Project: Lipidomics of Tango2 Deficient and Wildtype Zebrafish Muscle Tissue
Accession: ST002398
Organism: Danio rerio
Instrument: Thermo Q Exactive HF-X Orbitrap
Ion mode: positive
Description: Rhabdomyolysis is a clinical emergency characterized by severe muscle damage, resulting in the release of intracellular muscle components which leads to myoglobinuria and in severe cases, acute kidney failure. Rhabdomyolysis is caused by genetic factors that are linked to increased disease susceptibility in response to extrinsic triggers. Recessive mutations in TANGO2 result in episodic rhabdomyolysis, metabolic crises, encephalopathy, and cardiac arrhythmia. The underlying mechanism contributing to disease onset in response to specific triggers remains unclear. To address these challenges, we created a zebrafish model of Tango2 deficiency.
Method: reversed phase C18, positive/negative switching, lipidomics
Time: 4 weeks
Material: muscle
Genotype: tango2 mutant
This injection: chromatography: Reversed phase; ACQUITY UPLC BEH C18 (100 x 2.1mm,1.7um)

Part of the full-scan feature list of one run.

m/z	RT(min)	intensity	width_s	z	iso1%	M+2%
867.7412	15.11	4.6e7	9	1	77	-
1028.8645	15.11	3.0e7	11	1	100	-
535.4725	15.11	2.6e7	15	1	39	-
961.8222	15.11	2.6e7	13	-	-	-
595.4721	15.11	2.4e7	7	1	41	-
1708.5427	15.11	2.2e7	9	-	-	-
841.7260	15.11	2.0e7	8	1	60	-
1734.5570	15.11	1.7e7	9	-	-	-
1078.8817	15.11	1.6e7	5	1	66	36
909.7332	15.11	1.1e7	8	1	60	-
683.5967	15.11	9.5e6	11	-	-	-
509.4573	15.11	8.0e6	7	-	-	-
821.7442	15.11	7.3e6	16	-	-	-
1670.5200	15.11	6.9e6	7	-	-	-
919.8162	15.11	6.5e6	5	-	-	-
918.7568	15.11	5.4e6	8	-	-	-
983.8046	15.11	5.2e6	8	-	-	-
314.2775	15.11	3.9e6	8	-	-	-
935.8059	15.13	8.3e7	12	-	-	-
561.4882	15.13	5.6e7	13	1	45	-
657.5817	15.13	5.2e7	11	1	53	-
369.3518	15.13	2.2e7	8	1	31	-
957.7880	15.13	1.9e7	8	1	60	-
944.8270	15.13	1.8e7	9	1	55	-
637.5195	15.13	1.6e7	8	1	52	-
1760.5716	15.13	1.1e7	21	-	-	-
681.5802	15.13	9.6e6	12	1	48	-
1014.8522	15.13	9.2e6	5	-	-	-
987.8341	15.13	8.2e6	9	-	-	-
883.7184	15.13	7.6e6	9	-	-	-
944.7745	15.13	6.7e6	16	-	-	-
327.2894	15.13	6.5e6	8	-	-	-
943.7715	15.13	6.0e6	5	-	-	-
866.7251	15.13	5.3e6	5	-	-	-
617.5506	15.15	8.2e7	11	1	45	-
619.5662	15.15	7.2e7	9	1	39	13
653.5502	15.15	5.9e7	12	1	45	-
1052.8651	15.15	2.2e7	5	1	57	-
931.7721	15.15	2.1e7	19	1	54	-
919.7722	15.15	2.1e7	9	-	-	-
